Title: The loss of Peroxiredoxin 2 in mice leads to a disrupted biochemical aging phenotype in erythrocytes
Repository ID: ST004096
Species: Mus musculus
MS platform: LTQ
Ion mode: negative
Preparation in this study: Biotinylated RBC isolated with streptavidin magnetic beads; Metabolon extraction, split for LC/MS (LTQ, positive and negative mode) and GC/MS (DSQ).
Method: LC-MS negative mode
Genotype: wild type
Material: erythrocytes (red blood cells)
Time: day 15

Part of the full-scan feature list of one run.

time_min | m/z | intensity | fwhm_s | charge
4.73 | 501.1 | 1.3e3 | 3 | -
4.73 | 429.6 | 1.1e3 | 4 | -
4.73 | 262.3 | 1.0e3 | 7 | -
4.73 | 111.2 | 4.8e3 | 12 | -
4.73 | 543.2 | 2.0e3 | 3 | -
4.73 | 365.1 | 1.6e3 | 2 | -
4.73 | 398.6 | 1.6e3 | 8 | -
4.73 | 370.4 | 1.6e3 | 3 | -
4.73 | 542.1 | 1.5e3 | 8 | -
4.73 | 412.0 | 1.1e3 | 6 | -
4.73 | 560.0 | 1.1e3 | 5 | -
4.73 | 344.2 | 1.0e3 | 2 | -
4.73 | 687.5 | 1.0e3 | 3 | -
4.73 | 291.3 | 9.8e2 | 3 | -
4.74 | 142.3 | 1.8e3 | 5 | -
4.74 | 680.0 | 1.6e3 | 2 | -
4.74 | 465.0 | 1.3e3 | 3 | -
4.74 | 421.7 | 1.1e3 | 3 | -
4.74 | 381.6 | 1.1e3 | 3 | -
4.74 | 613.3 | 1.1e3 | 4 | -
4.74 | 452.2 | 1.0e3 | 5 | -
4.74 | 441.3 | 1.0e3 | 6 | -
4.74 | 520.4 | 1.0e3 | 5 | -
4.74 | 639.4 | 1.0e3 | 6 | -
4.74 | 352.7 | 9.9e2 | 7 | -
4.74 | 538.2 | 9.7e2 | 9 | -
4.75 | 418.3 | 4.6e3 | 17 | -
4.75 | 440.7 | 3.9e3 | 6 | -
4.75 | 456.6 | 1.7e3 | 3 | -
4.75 | 272.4 | 1.5e3 | 8 | -
4.75 | 560.4 | 1.3e3 | 10 | -
4.75 | 395.6 | 1.3e3 | 4 | -
4.75 | 475.6 | 1.3e3 | 11 | -
4.75 | 552.4 | 1.1e3 | 4 | -
4.75 | 477.2 | 1.0e3 | 2 | -
4.75 | 535.6 | 1.0e3 | 3 | -
4.75 | 492.6 | 9.7e2 | 9 | -
4.76 | 546.2 | 1.8e3 | 4 | -
4.76 | 415.9 | 1.2e3 | 3 | -
4.76 | 458.7 | 1.2e3 | 8 | -
4.76 | 623.4 | 1.0e3 | 4 | -
4.76 | 484.8 | 1.4e3 | 6 | -
4.76 | 373.2 | 1.2e3 | 5 | -
4.76 | 402.8 | 1.2e3 | 11 | -
4.77 | 532.3 | 1.8e3 | 4 | 1
4.77 | 480.3 | 1.5e3 | 2 | -
4.77 | 394.8 | 1.5e3 | 2 | -
4.77 | 339.3 | 1.4e3 | 5 | -
4.77 | 308.6 | 1.4e3 | 4 | -
4.77 | 472.3 | 1.3e3 | 5 | -
4.77 | 372.4 | 1.1e3 | 4 | -
4.77 | 459.6 | 1.1e3 | 5 | -
4.77 | 485.9 | 9.9e2 | 5 | -
4.78 | 266.4 | 4.7e3 | 2 | -
4.78 | 592.0 | 3.0e3 | 4 | 1
4.78 | 440.0 | 2.6e3 | 5 | -
4.78 | 315.0 | 1.7e3 | 3 | -
4.78 | 374.5 | 1.6e3 | 3 | -
4.78 | 310.3 | 1.5e3 | 5 | -
4.78 | 595.6 | 1.3e3 | 2 | -
4.78 | 396.9 | 1.2e3 | 4 | -
4.79 | 320.6 | 2.7e3 | 25 | 1
4.79 | 170.2 | 1.8e3 | 9 | -
4.79 | 612.6 | 1.2e3 | 5 | -
4.79 | 434.0 | 1.2e3 | 6 | -
4.79 | 453.3 | 1.1e3 | 4 | -
4.79 | 517.7 | 1.1e3 | 3 | -
4.79 | 446.5 | 1.1e3 | 4 | -
4.79 | 386.3 | 1.0e3 | 5 | -
4.79 | 338.4 | 1.0e3 | 4 | -
4.79 | 365.2 | 2.5e3 | 4 | -
4.79 | 226.2 | 1.6e3 | 3 | -
4.79 | 460.4 | 1.6e3 | 3 | -
4.79 | 471.6 | 1.2e3 | 5 | -
4.79 | 682.2 | 1.1e3 | 3 | -
4.79 | 498.0 | 1.1e3 | 4 | -
4.79 | 479.6 | 1.0e3 | 5 | -
4.80 | 424.0 | 3.3e3 | 3 | -
4.80 | 525.3 | 1.8e3 | 4 | -
4.80 | 296.2 | 1.4e3 | 5 | -
4.80 | 429.5 | 1.4e3 | 4 | -
4.80 | 460.9 | 1.2e3 | 7 | -
4.80 | 322.6 | 1.2e3 | 5 | -
4.80 | 621.7 | 1.1e3 | 6 | -
4.80 | 554.5 | 1.1e3 | 5 | -
4.80 | 399.4 | 1.1e3 | 7 | -
4.80 | 739.2 | 1.0e3 | 5 | -
4.81 | 362.3 | 2.6e3 | 3 | -
4.81 | 563.9 | 1.4e3 | 5 | -
4.81 | 156.3 | 1.4e3 | 5 | -
4.81 | 367.6 | 1.2e3 | 5 | -
4.81 | 374.0 | 1.1e3 | 5 | -
4.82 | 208.2 | 1.9e3 | 4 | -
4.82 | 468.4 | 1.5e3 | 2 | 1
4.82 | 448.7 | 1.4e3 | 3 | -
4.82 | 558.2 | 1.4e3 | 2 | -
4.82 | 860.0 | 1.3e3 | 3 | 1
4.82 | 368.9 | 1.3e3 | 2 | -
4.82 | 412.4 | 1.2e3 | 2 | -
4.82 | 355.1 | 1.1e3 | 6 | -
4.82 | 486.8 | 9.7e2 | 2 | -
4.82 | 380.0 | 6.7e3 | 2 | 1
4.82 | 440.4 | 4.7e3 | 17 | -
4.82 | 441.6 | 3.9e3 | 3 | 1
4.82 | 443.4 | 3.4e3 | 2 | -
4.82 | 396.4 | 2.3e3 | 14 | -
4.82 | 450.3 | 1.2e3 | 4 | -
4.82 | 764.1 | 1.2e3 | 3 | -
4.82 | 606.9 | 1.2e3 | 3 | -
4.82 | 498.4 | 1.1e3 | 6 | -
4.82 | 323.3 | 9.7e2 | 6 | -
4.82 | 604.7 | 9.6e2 | 3 | -
4.83 | 227.2 | 5.1e3 | 17 | -
4.83 | 382.0 | 3.6e3 | 2 | -
4.83 | 436.7 | 2.0e3 | 13 | -
4.83 | 247.1 | 1.3e3 | 9 | -
4.83 | 624.8 | 1.2e3 | 5 | -
4.83 | 445.7 | 1.1e3 | 2 | -
4.83 | 415.3 | 1.0e3 | 6 | -
4.83 | 648.7 | 1.0e3 | 2 | -
4.83 | 288.1 | 9.8e2 | 7 | -
4.84 | 542.6 | 1.4e3 | 3 | -
4.84 | 363.3 | 1.3e3 | 5 | -
4.84 | 504.6 | 1.3e3 | 3 | -
4.84 | 336.1 | 1.2e3 | 3 | -
4.84 | 353.3 | 1.1e3 | 5 | -
4.85 | 335.4 | 2.0e3 | 5 | -
4.85 | 858.9 | 1.9e3 | 4 | -
4.85 | 387.9 | 1.8e3 | 5 | -
4.85 | 671.2 | 1.7e3 | 3 | 1
4.85 | 397.5 | 1.5e3 | 6 | -
4.85 | 511.3 | 1.2e3 | 5 | -
4.85 | 495.8 | 1.1e3 | 2 | -
4.85 | 266.4 | 6.5e3 | 2 | -
4.85 | 265.2 | 2.9e3 | 5 | -
4.85 | 268.5 | 2.3e3 | 5 | -
4.85 | 502.3 | 1.8e3 | 4 | -
4.85 | 586.9 | 1.6e3 | 5 | -
4.85 | 432.4 | 1.6e3 | 3 | -
4.85 | 455.7 | 1.3e3 | 6 | -
4.85 | 287.4 | 1.0e3 | 5 | -
4.85 | 374.5 | 9.8e2 | 2 | -
4.86 | 264.4 | 2.2e3 | 6 | -
4.86 | 695.1 | 1.4e3 | 3 | -
4.86 | 708.1 | 1.2e3 | 5 | -
4.86 | 386.8 | 1.1e3 | 5 | -
4.86 | 302.4 | 1.1e3 | 4 | -
4.86 | 240.5 | 9.9e2 | 6 | -
4.86 | 694.0 | 9.8e2 | 5 | -
4.87 | 345.5 | 1.1e4 | 2 | 1
4.87 | 344.5 | 1.0e4 | 2 | -
4.87 | 342.5 | 4.6e3 | 2 | -
4.87 | 238.2 | 3.5e3 | 3 | -
4.87 | 282.4 | 2.4e3 | 18 | -
4.87 | 431.3 | 1.5e3 | 2 | -
4.87 | 605.7 | 1.1e3 | 3 | -
4.87 | 485.6 | 1.1e3 | 3 | -
4.87 | 533.7 | 1.1e3 | 3 | -
4.87 | 556.6 | 1.1e3 | 3 | -
4.87 | 497.3 | 1.0e3 | 2 | -
4.88 | 334.6 | 6.7e3 | 16 | -
4.88 | 343.5 | 6.1e3 | 2 | -
4.88 | 170.5 | 4.9e3 | 3 | -
4.88 | 417.8 | 2.9e3 | 10 | -
4.88 | 118.2 | 2.8e3 | 13 | -
4.88 | 340.4 | 2.5e3 | 2 | -
4.88 | 280.3 | 2.0e3 | 4 | -
4.88 | 572.2 | 1.8e3 | 3 | -
4.88 | 395.8 | 1.7e3 | 3 | -
4.88 | 519.7 | 1.6e3 | 5 | -
4.88 | 310.1 | 1.5e3 | 2 | -
4.88 | 337.5 | 1.3e3 | 4 | -
4.88 | 394.4 | 1.2e3 | 5 | -
4.88 | 481.1 | 1.0e3 | 3 | -
4.88 | 562.1 | 9.9e2 | 3 | -
4.88 | 324.6 | 1.3e3 | 4 | -
4.88 | 409.8 | 1.1e3 | 5 | -
4.88 | 545.7 | 1.1e3 | 4 | -
4.89 | 516.2 | 3.9e3 | 2 | 1
4.89 | 202.3 | 2.9e3 | 5 | -
4.89 | 538.5 | 1.4e3 | 3 | -
4.89 | 480.1 | 1.0e3 | 2 | -
4.90 | 259.1 | 1.2e3 | 7 | -
4.90 | 376.0 | 1.1e3 | 7 | -
4.90 | 413.7 | 9.7e2 | 3 | -
4.91 | 355.4 | 1.8e3 | 3 | -
4.91 | 296.3 | 1.5e3 | 6 | -
4.91 | 352.2 | 1.3e3 | 9 | -
4.91 | 643.8 | 1.1e3 | 2 | -
4.91 | 144.3 | 5.5e3 | 4 | -
4.91 | 325.2 | 5.0e3 | 6 | -
4.91 | 340.9 | 2.8e3 | 4 | -
4.91 | 542.2 | 2.1e3 | 5 | -
4.91 | 326.4 | 2.0e3 | 10 | -
4.91 | 618.0 | 1.4e3 | 5 | -
4.91 | 455.0 | 1.2e3 | 2 | -
4.91 | 632.1 | 1.2e3 | 6 | -
4.91 | 263.1 | 1.1e3 | 2 | -
4.91 | 395.6 | 1.1e3 | 5 | -
4.91 | 438.7 | 9.7e2 | 6 | -
